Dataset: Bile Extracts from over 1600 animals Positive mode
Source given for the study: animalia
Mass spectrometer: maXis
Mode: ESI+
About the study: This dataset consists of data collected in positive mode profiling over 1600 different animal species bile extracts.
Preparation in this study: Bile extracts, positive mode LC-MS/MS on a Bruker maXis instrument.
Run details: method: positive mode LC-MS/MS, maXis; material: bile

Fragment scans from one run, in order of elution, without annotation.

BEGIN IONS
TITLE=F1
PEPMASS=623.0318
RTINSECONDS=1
125.9922 50
269.9392 51
287.9445 51
289.9428 55
331.9545 132
349.9666 41
351.9590 71
352.9400 53
353.9560 51
373.9650 53
393.9720 237
395.9605 51
411.9830 49
413.9799 150
415.9717 161
455.9873 232
457.9864 82
475.9923 265
477.9876 395
478.9831 44
540.0049 999
541.0083 112
558.0201 367
559.0161 48
623.0341 973
END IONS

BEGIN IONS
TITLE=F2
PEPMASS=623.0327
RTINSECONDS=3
269.9347 43
289.9453 74
291.9373 41
311.9464 44
331.9519 99
351.9609 85
353.9575 43
393.9698 215
395.9626 46
413.9763 139
415.9703 136
455.9874 186
457.9827 60
475.9936 211
477.9879 376
478.9862 53
540.0065 999
541.0088 113
558.0180 317
623.0317 907
END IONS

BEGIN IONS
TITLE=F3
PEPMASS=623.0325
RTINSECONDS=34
287.9490 38
289.9454 71
290.9260 43
291.9354 45
331.9558 79
333.9461 46
351.9569 87
353.9551 62
373.9620 54
393.9699 225
413.9730 119
414.9692 37
415.9716 160
455.9889 204
457.9820 58
475.9911 207
477.9894 322
478.9843 51
540.0073 903
541.0057 126
558.0178 297
623.0311 999
END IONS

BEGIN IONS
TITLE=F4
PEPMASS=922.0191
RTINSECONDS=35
284.1004 37
549.5139 35
621.9653 41
647.5148 35
677.9848 32
790.0063 42
922.0170 999
END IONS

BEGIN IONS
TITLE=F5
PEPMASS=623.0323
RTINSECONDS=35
269.9344 41
287.9476 57
289.9425 86
290.9286 41
291.9380 53
311.9484 47
329.9639 44
331.9546 129
351.9622 106
353.9546 57
393.9701 250
413.9808 157
415.9702 154
455.9902 233
457.9838 88
475.9938 200
477.9904 382
478.9850 51
540.0055 999
541.0104 130
558.0170 338
623.0322 888
END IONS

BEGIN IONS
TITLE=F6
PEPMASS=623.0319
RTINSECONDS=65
269.9374 45
287.9478 58
289.9423 69
290.9272 59
291.9368 46
331.9529 128
333.9475 54
351.9595 91
353.9487 53
373.9710 50
393.9699 236
413.9740 144
415.9710 140
455.9880 218
457.9865 81
475.9943 255
477.9886 373
478.9866 57
540.0057 999
541.0086 108
558.0179 341
623.0327 893
END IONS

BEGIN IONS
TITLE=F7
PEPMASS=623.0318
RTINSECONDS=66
204.9751 49
245.9382 40
269.9380 53
287.9453 45
289.9437 86
290.9256 55
291.9335 41
292.9321 41
311.9458 48
329.9607 52
331.9528 136
351.9598 100
353.9531 66
373.9677 41
393.9673 284
395.9704 59
413.9774 147
415.9699 173
455.9857 200
457.9863 61
475.9936 288
477.9893 387
478.9913 54
540.0054 999
541.0095 113
558.0151 326
623.0335 945
END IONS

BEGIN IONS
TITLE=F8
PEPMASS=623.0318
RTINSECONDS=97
269.9304 42
287.9443 55
289.9413 72
290.9276 44
291.9426 45
311.9493 43
329.9583 57
331.9536 140
333.9535 42
351.9623 114
353.9563 57
371.9647 42
373.9700 62
391.9740 47
393.9691 230
395.9635 55
413.9765 134
415.9751 166
416.9524 40
455.9868 251
457.9848 67
475.9936 256
477.9907 377
478.9860 47
540.0042 999
541.0077 117
558.0170 326
559.0186 55
623.0325 984
END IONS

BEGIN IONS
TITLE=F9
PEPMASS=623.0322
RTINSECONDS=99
287.9442 53
289.9426 69
290.9269 50
291.9379 44
311.9476 41
329.9631 40
331.9508 132
333.9505 53
351.9594 102
353.9550 45
391.9728 42
393.9707 239
395.9647 43
413.9772 159
415.9741 157
416.9599 42
455.9867 231
457.9806 72
475.9937 234
477.9892 395
478.9793 44
540.0049 999
541.0108 103
558.0176 325
559.0171 50
623.0332 791
END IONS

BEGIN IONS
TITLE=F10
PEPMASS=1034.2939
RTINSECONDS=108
301.1440 78
337.1982 61
413.2626 999
414.2337 180
414.2665 188
415.2844 52
END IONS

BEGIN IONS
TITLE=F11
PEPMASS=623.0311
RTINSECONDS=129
125.9913 65
269.9377 55
287.9454 52
289.9430 78
290.9301 55
291.9378 41
329.9556 43
331.9518 128
333.9475 46
351.9570 94
353.9536 48
373.9581 57
393.9699 209
395.9673 46
413.9772 184
415.9703 120
455.9884 222
457.9822 67
475.9918 230
477.9900 365
478.9748 46
540.0059 999
541.0104 122
558.0157 375
623.0316 925
END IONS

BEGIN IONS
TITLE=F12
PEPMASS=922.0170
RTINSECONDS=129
336.1184 32
503.9630 28
789.9828 37
922.0222 999
END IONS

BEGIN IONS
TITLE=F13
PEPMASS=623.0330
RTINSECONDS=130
125.9930 47
269.9376 43
287.9475 56
289.9449 75
290.9283 50
291.9398 53
311.9456 47
329.9554 43
331.9547 154
332.9427 42
333.9501 43
351.9560 101
353.9546 59
373.9651 48
391.9759 43
393.9703 241
395.9637 48
413.9777 139
415.9709 132
455.9864 225
457.9861 68
475.9948 274
477.9901 410
478.9899 53
540.0078 999
541.0088 117
558.0164 373
559.0248 48
623.0308 913
END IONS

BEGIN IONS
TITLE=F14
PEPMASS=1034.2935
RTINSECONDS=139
301.1330 107
413.2674 999
414.2134 121
414.2696 201
415.1753 57
415.2783 146
715.9504 55
END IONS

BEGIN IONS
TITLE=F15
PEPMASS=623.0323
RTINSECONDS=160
125.9916 38
289.9417 53
290.9305 50
329.9597 43
331.9509 110
333.9486 41
351.9568 86
353.9547 39
393.9694 194
395.9620 45
413.9761 126
415.9745 126
455.9860 179
457.9810 67
475.9958 198
477.9900 349
478.9776 39
540.0051 926
541.0046 88
558.0172 279
559.0160 47
623.0328 999
END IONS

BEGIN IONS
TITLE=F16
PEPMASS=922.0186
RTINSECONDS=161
226.0222 51
301.0718 909
302.0675 117
303.0576 61
303.0874 48
644.0099 42
789.9565 46
922.0148 999
END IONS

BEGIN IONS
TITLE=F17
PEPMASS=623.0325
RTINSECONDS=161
245.9364 44
269.9341 50
287.9511 63
289.9391 60
291.9396 40
311.9500 43
329.9565 42
331.9514 118
333.9520 50
351.9606 84
353.9578 57
393.9669 273
413.9789 140
415.9691 126
416.9632 44
455.9850 206
457.9855 70
475.9955 225
476.9961 43
477.9858 365
478.9895 49
540.0057 999
541.0096 101
558.0180 251
623.0305 856
END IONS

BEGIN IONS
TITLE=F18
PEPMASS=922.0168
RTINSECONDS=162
300.9846 26
301.0728 473
301.1645 27
302.0773 97
406.2012 26
677.9826 31
798.6798 27
922.0110 999
END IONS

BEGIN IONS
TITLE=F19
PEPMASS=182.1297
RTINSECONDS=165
96.0598 68
101.9497 56
112.1101 116
124.0504 719
125.0567 193
126.0687 179
138.0709 65
138.9384 52
139.0733 999
140.0745 105
150.0655 46
172.0437 50
182.1316 327
END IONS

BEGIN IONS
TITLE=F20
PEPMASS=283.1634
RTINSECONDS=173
95.0874 65
107.0547 63
112.1152 58
114.0505 54
150.0880 55
169.0930 144
183.0977 135
183.1179 266
189.1134 61
205.1051 53
265.0775 61
267.0541 64
283.1631 999
END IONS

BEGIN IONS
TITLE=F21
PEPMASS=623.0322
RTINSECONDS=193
269.9373 47
287.9494 60
289.9417 70
329.9593 62
331.9523 142
333.9467 48
351.9569 88
352.9405 40
353.9550 58
373.9663 56
391.9731 41
393.9695 245
395.9608 50
413.9789 163
415.9711 142
455.9853 182
457.9852 59
475.9919 248
477.9858 432
478.9889 79
540.0055 999
541.0057 127
558.0162 352
623.0296 897
END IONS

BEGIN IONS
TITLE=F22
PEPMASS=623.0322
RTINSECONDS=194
125.9937 50
269.9387 51
287.9405 52
289.9489 81
290.9316 78
291.9383 48
292.9216 42
311.9525 43
329.9551 44
331.9501 136
333.9500 48
351.9585 107
353.9512 54
393.9685 283
395.9583 48
413.9765 180
415.9744 159
416.9573 51
455.9885 194
457.9880 91
475.9943 253
477.9870 419
478.9914 66
540.0063 999
541.0068 155
558.0167 346
559.0247 46
623.0313 980
END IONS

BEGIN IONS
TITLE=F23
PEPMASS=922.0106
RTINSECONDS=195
339.2196 32
487.2143 41
566.9517 38
661.0710 32
673.3039 34
677.9902 49
739.8120 33
870.8331 34
922.0150 999
END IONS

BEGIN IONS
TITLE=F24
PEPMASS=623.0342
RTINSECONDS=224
287.9464 49
289.9456 65
290.9281 51
291.9378 66
329.9590 46
331.9513 117
351.9565 68
353.9541 53
373.9624 40
393.9693 221
395.9659 49
413.9776 165
415.9742 125
455.9887 188
457.9896 64
475.9933 182
477.9896 386
478.9808 43
540.0066 999
541.0097 121
558.0164 312
559.0281 41
623.0328 835
END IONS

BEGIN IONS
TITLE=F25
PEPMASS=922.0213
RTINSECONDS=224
162.9972 53
338.1161 36
413.1237 35
428.1602 39
681.2805 36
922.0170 999
END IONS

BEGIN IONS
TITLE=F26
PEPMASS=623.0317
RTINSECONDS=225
245.9347 41
269.9340 41
274.9310 43
287.9497 43
289.9423 76
290.9259 63
291.9369 57
311.9454 44
329.9607 56
331.9519 148
349.9650 41
351.9613 111
353.9534 48
393.9681 268
395.9609 42
413.9733 178
415.9685 161
455.9859 199
457.9843 64
475.9930 244
477.9888 455
478.9815 62
540.0077 999
541.0071 98
558.0205 325
559.0175 45
623.0308 874
END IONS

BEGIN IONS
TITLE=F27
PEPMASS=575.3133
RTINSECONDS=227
126.0269 29
194.1164 23
233.1365 27
234.1343 21
248.1009 21
295.1068 22
336.1668 27
339.2221 25
344.0566 21
356.2346 20
390.2329 21
414.2811 25
450.2994 238
451.2479 53
451.3102 65
558.2740 21
572.2325 21
573.2175 31
575.3174 999
END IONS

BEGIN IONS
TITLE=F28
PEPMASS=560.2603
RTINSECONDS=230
177.1174 18
263.0621 20
317.2264 19
319.2289 20
337.2726 24
379.1761 19
407.2369 19
504.1990 19
516.2101 23
524.2318 39
545.2524 20
554.2338 35
555.2132 26
557.2614 23
558.2348 51
560.2656 999
END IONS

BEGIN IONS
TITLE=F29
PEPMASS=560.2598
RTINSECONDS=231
122.0391 72
153.0900 67
164.0823 59
197.1338 52
257.1041 54
270.9056 67
277.1956 57
286.1635 55
412.9241 55
506.2109 57
549.1794 53
557.3303 52
558.2502 120
560.2642 999
END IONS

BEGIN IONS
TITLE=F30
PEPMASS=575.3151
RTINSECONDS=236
115.0755 31
227.1796 27
316.9323 29
324.9982 26
353.2250 29
450.2679 165
450.2986 267
451.3048 77
468.2910 27
554.2395 36
557.2021 29
575.3142 999
END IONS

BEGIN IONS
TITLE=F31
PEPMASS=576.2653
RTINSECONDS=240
105.0696 64
133.1048 58
161.1211 58
171.0806 52
173.1401 64
187.1491 73
201.1599 71
210.1354 50
215.1694 82
227.1741 72
237.1571 61
259.0477 91
266.9759 50
294.2148 50
309.2504 162
335.2269 67
337.2501 178
353.2448 57
355.2480 94
416.9788 54
462.2420 75
462.2834 55
480.2827 60
520.2277 68
552.2104 55
554.2175 54
554.2543 66
573.2316 78
574.2327 125
576.2592 999
END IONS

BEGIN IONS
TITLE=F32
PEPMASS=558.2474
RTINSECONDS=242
126.0064 16
148.0039 40
157.1118 17
222.0088 16
322.0653 23
343.1234 16
348.0521 16
459.3136 36
477.3080 29
502.2531 25
506.2183 20
519.2130 16
519.2653 29
520.2141 19
522.2292 39
523.2358 26
528.3802 17
540.2419 32
552.2047 18
552.2402 28
555.2560 38
555.2967 17
556.2327 36
558.2468 999
END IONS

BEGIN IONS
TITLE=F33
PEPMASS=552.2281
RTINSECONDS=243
126.0205 52
148.0045 355
191.1764 41
197.0727 53
197.0946 44
218.0154 45
225.0385 69
227.1431 41
231.0482 45
235.1599 42
240.0875 43
335.2305 62
336.2380 75
393.2251 64
397.2201 50
397.3017 43
401.2613 42
407.2390 49
408.2885 45
411.2381 107
422.2345 47
424.1729 41
478.2675 61
500.2295 140
501.2651 44
518.1411 44
518.2089 59
518.2582 120
519.2416 55
534.1863 175
534.2155 134
535.2229 43
536.2322 106
537.2877 49
538.2346 50
552.2283 999
END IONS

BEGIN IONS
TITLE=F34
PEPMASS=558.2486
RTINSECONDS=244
126.0212 80
185.1391 94
211.1134 49
211.1543 52
213.1084 47
246.9317 58
253.1936 49
284.9884 54
300.0395 54
319.2272 50
336.2485 51
459.2880 106
460.2480 65
477.2991 68
520.2282 49
555.1379 57
555.2333 47
556.2227 75
558.2493 999
END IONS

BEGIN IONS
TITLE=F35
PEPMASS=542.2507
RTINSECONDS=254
147.9709 211
148.0031 999
149.0039 291
150.0013 527
208.0521 127
227.1436 156
229.1579 119
319.2379 159
337.2379 114
338.2515 94
359.2212 92
359.2437 118
378.2479 151
395.2401 286
396.2667 318
397.2664 98
414.2670 166
415.2787 102
461.3264 84
462.2571 153
484.2503 93
485.2564 743
486.2534 200
487.2537 226
503.2562 139
504.1812 126
504.2545 130
516.1860 153
521.2570 147
522.2347 92
522.2727 133
524.2287 98
534.2028 118
537.2091 86
539.2696 98
540.2536 121
END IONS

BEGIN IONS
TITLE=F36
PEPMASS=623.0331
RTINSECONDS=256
125.9911 39
269.9380 39
289.9437 53
291.9389 38
331.9534 106
351.9567 86
353.9561 52
373.9619 48
393.9683 239
395.9676 40
413.9765 152
415.9732 128
455.9873 177
457.9826 68
475.9945 210
477.9889 406
478.9867 40
540.0051 943
541.0109 117
558.0172 346
559.0167 42
623.0316 999
END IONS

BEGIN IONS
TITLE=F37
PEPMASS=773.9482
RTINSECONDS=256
337.2510 175
338.2539 45
462.2655 999
463.2691 306
464.2674 92
480.2769 462
481.2804 133
482.2794 41
498.2857 276
499.2904 77
516.2979 99
END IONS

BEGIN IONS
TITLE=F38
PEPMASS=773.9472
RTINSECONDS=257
208.0644 56
337.2509 203
338.2508 67
462.2659 999
463.2695 301
464.2621 91
480.2779 429
481.2802 138
482.2792 46
498.2863 248
499.2882 67
516.2968 162
END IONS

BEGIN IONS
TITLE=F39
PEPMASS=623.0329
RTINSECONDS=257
125.9922 40
269.9367 44
287.9500 62
289.9432 87
290.9260 49
291.9365 42
329.9544 42
331.9525 123
333.9487 45
349.9670 42
351.9599 93
353.9572 59
373.9632 47
393.9695 243
395.9655 41
413.9757 163
415.9731 129
455.9879 204
457.9859 74
475.9941 215
477.9887 394
478.9820 51
540.0060 979
541.0126 131
558.0162 359
623.0320 999
END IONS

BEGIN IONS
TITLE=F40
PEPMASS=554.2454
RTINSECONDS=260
148.0084 12
181.9712 7
187.1384 7
199.9847 44
201.1607 9
208.0659 9
217.9436 7
218.0030 46
227.9858 8
379.3012 9
472.3316 16
480.3282 8
484.2201 7
490.2218 7
491.2477 8
500.2006 9
502.2581 9
504.2080 7
504.3123 13
508.2481 9
509.2502 10
518.1348 9
518.2296 46
519.1819 7
519.2260 34
520.2292 10
526.2554 7
536.2356 155
537.1476 10
537.1967 25
537.2369 39
538.1874 7
538.2292 17
539.2351 8
552.2319 12
554.2446 999
END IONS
